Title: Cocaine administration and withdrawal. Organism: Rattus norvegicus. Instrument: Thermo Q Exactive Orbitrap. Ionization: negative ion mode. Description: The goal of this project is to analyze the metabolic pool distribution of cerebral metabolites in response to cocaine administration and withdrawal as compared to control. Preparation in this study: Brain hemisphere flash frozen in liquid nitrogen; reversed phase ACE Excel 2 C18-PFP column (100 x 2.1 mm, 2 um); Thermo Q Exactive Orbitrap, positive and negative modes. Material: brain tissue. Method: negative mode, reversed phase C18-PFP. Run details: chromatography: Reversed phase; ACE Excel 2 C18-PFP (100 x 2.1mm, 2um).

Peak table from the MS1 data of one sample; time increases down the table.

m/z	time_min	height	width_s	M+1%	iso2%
982.1	3.69	5.6e3	9	-	-
934.1	3.70	1.3e4	4	-	-
986.1	3.70	8.0e3	4	-	-
197.1	3.70	7.7e3	6	-	-
937.7	3.70	6.5e3	4	-	-
575.4	3.70	6.3e3	2	40	-
463.3	3.70	6.2e3	2	-	-
516.3	3.70	5.5e3	2	50	-
345.3	3.71	7.6e3	2	-	-
959.1	3.72	6.5e3	6	-	-
846.4	3.72	5.9e3	4	71	-
982.8	3.72	5.4e3	3	77	-
879.2	3.73	2.0e4	3	44	-
890.2	3.73	8.3e3	2	-	-
720.3	3.73	7.1e3	3	-	-
931.5	3.73	6.7e3	3	54	-
959.7	3.73	6.3e3	3	-	-
721.1	3.73	6.0e3	1	-	-
362.1	3.75	1.1e4	2	-	-
283.3	3.75	7.4e3	9	-	-
589.3	3.75	5.7e3	7	-	-
241.1	3.76	2.1e4	2	19	-
905.3	3.76	1.6e4	4	47	-
364.2	3.76	7.0e3	2	-	-
815.6	3.76	5.6e3	4	-	-
947.5	3.76	5.6e3	4	94	-
496.3	3.77	7.3e3	4	-	-
820.5	3.77	6.0e3	2	-	-
850.7	3.78	1.3e4	3	21	-
901.8	3.78	6.7e3	3	-	-
299.2	3.78	6.3e3	3	-	-
397.2	3.79	8.9e3	2	-	-
330.2	3.79	7.8e3	3	-	-
430.3	3.79	7.6e3	3	-	-
198.1	3.79	7.1e3	3	-	-
387.3	3.79	6.4e3	2	-	-
984.9	3.80	3.6e4	3	35	-
980.3	3.80	3.3e4	5	82	-
995.8	3.80	1.1e4	4	68	-
941.0	3.80	6.2e3	3	-	-
336.2	3.80	5.8e3	2	-	-
980.7	3.81	3.5e4	2	33	-
869.5	3.81	2.6e4	3	51	-
991.3	3.81	1.9e4	3	47	-
764.7	3.81	9.8e3	2	-	-
789.4	3.81	9.7e3	2	46	-
454.3	3.81	6.3e3	3	-	-
936.0	3.82	1.0e4	2	-	-
919.3	3.82	1.0e4	3	-	-
229.0	3.82	9.0e3	10	-	-
501.3	3.82	6.6e3	4	-	-
281.2	3.83	1.5e4	3	-	-
228.1	3.83	1.3e4	2	-	-
479.3	3.83	1.1e4	2	27	-
439.3	3.83	5.6e3	5	-	-
494.3	3.85	8.3e3	2	35	-
249.1	3.85	6.9e3	3	-	-
364.2	3.86	1.3e4	2	26	-
601.3	3.86	8.6e3	2	35	-
859.5	3.86	6.0e3	4	-	-
317.2	3.87	1.3e4	2	29	-
809.0	3.87	7.3e3	3	39	-
363.3	3.87	6.9e3	2	-	-
807.7	3.87	5.5e3	2	-	-
570.3	3.87	2.7e4	2	29	19
346.1	3.87	2.2e4	2	27	-
477.4	3.89	2.9e4	2	30	-
307.1	3.89	1.2e4	1	32	-
499.3	3.89	8.3e3	2	-	-
513.2	3.90	1.2e4	3	44	-
430.4	3.90	9.1e3	3	-	-
297.2	3.90	6.2e3	3	31	-
411.3	3.90	6.1e3	3	-	-
250.6	3.90	1.5e4	2	-	-
916.4	3.90	5.4e3	3	-	-
597.0	3.91	7.8e3	2	-	-
502.3	3.91	5.7e3	2	-	-
269.1	3.92	2.8e4	2	18	-
373.3	3.92	7.6e3	2	-	-
483.3	3.93	1.1e4	2	31	23
228.2	3.93	9.2e3	2	-	-
852.5	3.93	8.9e3	3	-	-
692.5	3.93	6.1e3	3	48	-
931.5	3.94	7.7e3	2	-	-
393.3	3.95	6.8e3	2	40	-
265.1	3.96	1.3e4	2	28	28
242.2	3.98	1.7e4	2	-	-
986.9	3.98	5.5e3	5	43	-
274.1	3.98	1.5e4	2	14	-
896.3	3.99	1.1e4	2	62	-
298.2	3.99	9.0e3	2	-	-
228.9	3.99	8.5e3	9	-	-
897.0	3.99	6.4e3	4	71	-
895.0	3.99	5.7e3	3	-	-
444.2	4.00	1.3e4	2	-	-
557.3	4.01	2.5e4	3	41	15
250.5	4.01	7.6e3	3	-	-
350.3	4.01	6.0e3	4	-	-
883.5	4.02	7.3e3	4	65	-
282.2	4.02	6.2e3	3	-	-
286.2	4.03	5.6e3	2	-	-
940.5	4.04	9.8e3	2	-	-
939.5	4.04	6.0e3	2	-	-
313.2	4.04	6.0e3	2	-	-
332.1	4.05	3.2e4	2	21	14
442.2	4.05	1.2e4	2	45	-
415.3	4.05	7.2e3	2	-	-
215.2	4.05	5.6e3	2	-	-
253.1	4.07	1.1e4	2	29	-
87.0	4.07	8.7e3	101	-	-
155.2	4.08	1.7e4	2	-	-
377.2	4.08	1.1e4	2	-	-
393.2	4.08	6.5e3	3	-	-
410.2	4.08	1.9e4	2	-	-
985.0	4.09	1.2e4	3	-	-
984.2	4.09	8.6e3	2	-	-
914.2	4.09	5.6e3	4	-	-
271.2	4.10	1.7e4	2	26	-
614.9	4.10	1.1e4	4	-	-
637.2	4.10	9.1e3	4	-	-
607.2	4.10	6.8e3	4	-	-
571.2	4.10	6.3e3	3	-	-
399.3	4.10	6.0e3	3	-	-
525.4	4.11	6.5e3	3	53	-
529.2	4.11	6.4e3	3	-	-
328.2	4.11	6.1e3	5	-	-
978.3	4.11	6.0e3	5	-	-
531.3	4.12	3.5e4	3	36	17
592.9	4.12	1.1e4	3	-	-
321.1	4.12	9.3e3	2	24	29
444.3	4.12	4.0e4	2	-	-
274.2	4.12	1.8e4	2	17	-
616.0	4.12	8.9e3	5	-	-
793.0	4.12	6.9e3	4	-	-
816.3	4.12	5.6e3	4	38	-
936.3	4.13	2.1e4	3	-	-
305.2	4.13	1.4e4	2	-	-
141.1	4.13	1.3e4	2	-	-
442.2	4.13	1.2e4	2	43	-
544.4	4.13	7.0e3	2	-	-
594.3	4.14	2.3e4	2	41	19
939.2	4.14	1.3e4	2	48	-
296.6	4.14	9.6e3	3	-	-
332.2	4.14	9.1e3	2	-	-
294.2	4.14	7.1e3	2	-	-
906.1	4.15	2.3e4	2	10	-
974.7	4.15	1.6e4	4	-	-
916.7	4.15	1.1e4	3	34	-
417.3	4.15	6.8e3	4	-	-
469.3	4.15	5.9e3	4	-	-
410.3	4.16	2.1e4	2	30	-
557.4	4.16	7.9e3	5	49	-
905.4	4.16	7.4e3	4	-	-
974.3	4.16	1.1e4	3	-	-
466.4	4.17	1.2e4	2	-	-
550.2	4.17	6.3e3	3	-	-
480.8	4.18	1.4e4	3	-	-
589.3	4.18	8.3e3	2	34	-
502.3	4.18	7.5e3	3	-	-
810.3	4.18	6.4e3	2	-	-
791.3	4.19	2.6e4	2	-	-
437.2	4.19	8.0e3	3	-	-
528.4	4.20	8.8e3	3	-	-
828.9	4.20	5.9e3	4	57	-
471.4	4.20	3.0e4	4	37	-
385.2	4.20	2.0e4	3	-	-
539.3	4.20	1.2e4	2	38	-
257.3	4.20	5.8e3	2	23	-
235.2	4.20	5.4e3	4	-	-
386.1	4.21	9.2e3	2	-	-
493.4	4.21	8.4e3	3	-	-
387.1	4.21	6.6e3	2	-	-
468.3	4.22	9.4e3	2	-	-
355.2	4.22	6.2e3	4	-	-
596.3	4.23	7.2e3	3	54	-
307.2	4.24	6.6e3	2	-	-
414.3	4.24	3.0e4	3	-	-
310.2	4.24	1.3e4	2	-	-
206.8	4.24	6.7e3	4	-	-
436.3	4.24	6.3e3	6	-	-
413.3	4.26	1.3e4	3	-	-
417.1	4.26	1.3e4	2	26	-
948.3	4.27	6.5e3	2	-	-
281.2	4.27	2.8e4	4	-	-
431.3	4.27	1.9e4	2	32	-
393.2	4.28	1.5e4	3	31	-
434.2	4.29	1.5e4	2	33	-
485.2	4.29	5.4e3	7	-	-
549.4	4.31	3.9e4	2	37	12
571.4	4.31	7.8e3	2	-	-
347.2	4.31	1.4e4	3	-	-
283.2	4.31	1.3e4	3	-	-
471.4	4.31	1.3e4	2	-	-
299.1	4.32	1.8e4	2	18	11
539.4	4.32	6.0e3	2	-	-
487.3	4.33	1.8e4	2	29	16
314.1	4.33	1.3e4	2	35	-
404.2	4.33	8.0e3	4	-	-
395.3	4.34	3.2e4	2	30	-
397.3	4.34	1.0e4	3	-	-
336.2	4.34	6.6e3	3	-	-
442.1	4.34	5.5e3	2	-	-
423.3	4.35	2.0e4	3	27	-
414.2	4.35	1.1e4	3	-	-
467.3	4.35	7.2e3	4	-	-
445.3	4.35	8.7e3	3	-	-
211.1	4.35	5.8e3	3	-	-
745.0	4.36	3.6e4	2	19	-
351.2	4.36	1.2e4	2	22	-
252.1	4.36	1.0e4	4	-	-
342.0	4.36	9.2e3	3	-	-
373.2	4.36	7.2e3	2	37	-
858.1	4.36	5.4e3	3	-	-
226.2	4.37	1.8e4	2	-	-
227.2	4.37	9.2e3	9	-	-
345.1	4.37	5.5e3	3	-	-
410.3	4.38	1.7e4	4	-	-
999.7	4.38	6.2e3	2	-	-
438.3	4.38	5.8e3	12	-	-
229.0	4.38	2.1e4	3	13	-
206.2	4.38	9.8e3	2	-	-
992.7	4.39	6.7e3	3	-	-
390.2	4.39	5.4e3	5	-	-
391.0	4.40	1.7e4	2	-	-
868.7	4.40	1.2e4	2	-	-
413.2	4.40	1.1e4	2	-	-
496.8	4.40	9.9e3	1	30	-
331.2	4.42	2.0e4	2	22	-
346.1	4.42	1.8e4	2	32	-
460.4	4.42	5.7e3	3	-	-
297.3	4.42	1.4e4	2	24	-
459.3	4.42	1.1e4	2	-	-
228.3	4.42	5.9e3	14	-	-
955.2	4.43	1.4e4	3	31	-
311.3	4.43	7.3e3	3	-	-
581.2	4.45	1.1e4	2	42	-
187.1	4.45	7.3e3	3	-	-
493.3	4.46	2.6e4	2	35	-
235.2	4.46	2.3e4	2	-	-
255.3	4.46	1.8e4	3	22	-
304.2	4.46	1.3e4	2	21	-
515.3	4.46	1.0e4	2	-	-
154.2	4.46	7.1e3	2	-	-
466.3	4.46	1.4e4	2	-	-
338.3	4.46	1.0e4	3	-	-
239.1	4.46	8.3e3	3	-	-
793.3	4.46	5.9e3	3	-	-
339.2	4.46	5.9e3	3	-	-
558.9	4.46	5.9e3	2	-	-
355.2	4.47	1.2e4	2	-	-
354.2	4.48	5.8e3	3	-	-
440.6	4.49	5.5e3	8	-	-
314.3	4.49	6.4e3	3	-	-
955.7	4.49	5.9e3	5	-	-
955.0	4.50	1.7e4	2	-	-
449.5	4.51	6.1e3	3	-	-
704.7	4.51	5.8e3	2	-	-
493.3	4.52	3.8e4	2	33	11
235.3	4.52	3.1e4	2	-	-
515.3	4.52	2.2e4	2	31	-
528.3	4.52	1.1e4	2	-	-
598.9	4.52	8.9e3	2	-	-
621.2	4.52	7.2e3	3	42	-
529.4	4.52	6.6e3	4	-	-
550.3	4.52	5.9e3	3	-	-
424.3	4.53	2.2e4	2	-	-
355.3	4.53	1.6e4	2	-	-
166.1	4.53	1.5e4	3	-	-
367.2	4.53	9.7e3	2	37	-
444.3	4.54	2.2e4	2	41	-
461.2	4.54	7.5e3	2	-	-
268.0	4.54	7.1e3	2	-	-
436.3	4.55	1.2e4	2	43	-
466.3	4.55	7.0e3	2	-	-
211.1	4.56	1.8e4	2	22	-
425.1	4.56	1.6e4	3	36	-
607.3	4.56	5.4e3	3	54	-
736.5	4.56	1.2e4	3	46	24
392.3	4.56	9.6e3	4	-	-
174.2	4.56	8.7e3	2	-	-
325.2	4.56	6.3e3	2	-	-
327.2	4.56	5.6e3	2	-	-
397.3	4.58	3.7e4	2	22	13
215.2	4.58	2.0e4	2	-	-
283.2	4.58	1.2e4	4	-	-
505.2	4.58	9.9e3	2	-	-
356.9	4.58	8.2e3	10	-	-
419.1	4.58	5.6e3	5	-	-
403.3	4.59	2.0e4	2	27	-
307.2	4.59	9.8e3	2	-	-
476.3	4.60	6.3e3	3	49	-
384.3	4.60	5.6e3	3	-	-
264.3	4.61	9.7e3	2	-	-
423.3	4.61	7.8e3	2	-	-
366.2	4.61	7.5e3	10	-	-
474.3	4.62	1.4e4	5	-	-
262.1	4.62	1.2e4	2	-	-
388.2	4.62	6.9e3	3	-	-
452.2	4.63	2.0e4	5	-	-
899.0	4.63	1.6e4	2	14	-
557.9	4.63	1.0e4	4	32	-
187.1	4.63	6.0e3	3	-	-
621.5	4.64	3.7e4	2	31	10
424.3	4.64	1.2e4	3	-	-
643.6	4.64	7.8e3	3	-	-
615.3	4.64	7.6e3	3	-	-
297.2	4.64	6.8e3	3	-	-
446.3	4.64	6.6e3	7	-	-
463.4	4.64	7.1e3	4	-	-
291.2	4.64	6.8e3	4	-	-
586.2	4.64	6.0e3	3	-	-
546.1	4.64	5.5e3	8	-	-
587.0	4.65	3.4e4	2	34	-
609.3	4.65	2.0e4	2	54	-
398.9	4.65	1.8e4	3	-	-
504.7	4.65	1.3e4	3	-	-
338.3	4.65	1.2e4	3	-	-
421.1	4.65	8.6e3	3	-	-
631.3	4.65	6.9e3	2	45	-
416.4	4.65	5.9e3	10	-	-
626.8	4.66	9.0e3	2	-	-
649.4	4.66	7.5e3	1	-	-
470.2	4.66	6.6e3	2	-	-
671.3	4.66	6.0e3	2	64	-
770.8	4.66	5.5e3	6	-	-
299.3	4.67	2.3e4	2	25	-
453.3	4.67	6.5e3	7	-	-
644.8	4.67	6.4e3	3	-	-
604.7	4.67	6.3e3	3	-	-
650.3	4.67	5.7e3	2	-	-
359.3	4.67	5.6e3	7	-	-
417.0	4.67	3.4e4	3	26	-
439.2	4.67	2.4e4	2	-	-
667.3	4.67	1.5e4	3	40	-
689.3	4.67	1.2e4	2	46	-
522.7	4.67	1.1e4	3	-	-
545.4	4.67	6.9e3	6	-	-
795.4	4.67	5.8e3	2	76	-
375.1	4.67	5.7e3	4	-	-
431.2	4.67	5.7e3	4	-	-
829.4	4.67	5.6e3	2	-	-
593.1	4.68	8.4e3	2	-	-
545.1	4.68	7.8e3	4	-	-
388.3	4.69	8.2e3	3	-	-
498.4	4.69	6.5e3	3	-	-
169.1	4.70	5.9e3	47	-	-
356.4	4.70	6.6e3	1	-	-
335.2	4.71	4.0e4	2	26	-
364.2	4.71	2.5e4	2	36	-
253.2	4.71	1.2e4	2	-	-
167.0	4.71	1.1e4	7	18	-
525.1	4.71	5.9e3	6	-	-
269.1	4.71	5.8e3	4	-	-
440.9	4.72	1.7e4	2	-	-
339.2	4.73	1.8e4	2	-	-
271.2	4.73	1.7e4	2	-	-
315.2	4.73	9.4e3	4	-	-
484.3	4.73	6.0e3	5	-	-
399.2	4.74	3.9e4	2	24	-
188.2	4.74	2.6e4	2	-	-
482.6	4.74	1.3e4	2	-	-
505.2	4.74	9.1e3	2	45	-
206.9	4.74	8.4e3	7	-	-
301.2	4.74	1.1e4	3	25	-
438.3	4.74	5.4e3	6	-	-
370.4	4.75	5.6e3	4	-	-
356.7	4.76	1.3e4	11	-	-
440.4	4.76	1.1e4	4	-	-
250.8	4.77	1.4e4	23	-	-
320.2	4.77	1.8e4	2	25	-
272.8	4.77	9.1e3	9	-	-
340.3	4.77	7.4e3	7	-	-
680.0	4.77	5.7e3	2	-	-
303.2	4.78	2.1e4	2	-	-
213.1	4.78	1.6e4	2	15	-
356.2	4.78	1.5e4	2	-	-
425.3	4.78	1.4e4	3	-	-
426.2	4.78	7.4e3	2	-	-
281.2	4.79	1.1e4	2	23	-
391.2	4.79	5.4e3	4	-	-
502.2	4.80	8.0e3	3	-	-
179.1	4.80	5.8e3	3	-	-
359.3	4.81	2.7e4	2	26	12
227.2	4.81	1.7e4	3	-	-
348.1	4.81	1.3e4	2	-	-
440.1	4.81	7.1e3	3	-	-
476.2	4.81	6.3e3	3	-	-
374.3	4.81	4.1e4	2	25	-
527.1	4.81	8.3e3	3	-	-
465.2	4.81	6.7e3	3	-	-
350.1	4.81	6.3e3	2	-	-
525.7	4.81	5.7e3	6	-	-
404.3	4.81	5.7e3	2	-	-
505.7	4.82	1.9e4	2	54	-
209.1	4.82	1.0e4	2	-	-
315.2	4.82	9.5e3	2	-	-
317.2	4.83	1.8e4	2	-	-
428.3	4.83	1.5e4	2	35	12
477.2	4.83	1.4e4	3	-	-
369.3	4.83	1.1e4	2	-	-
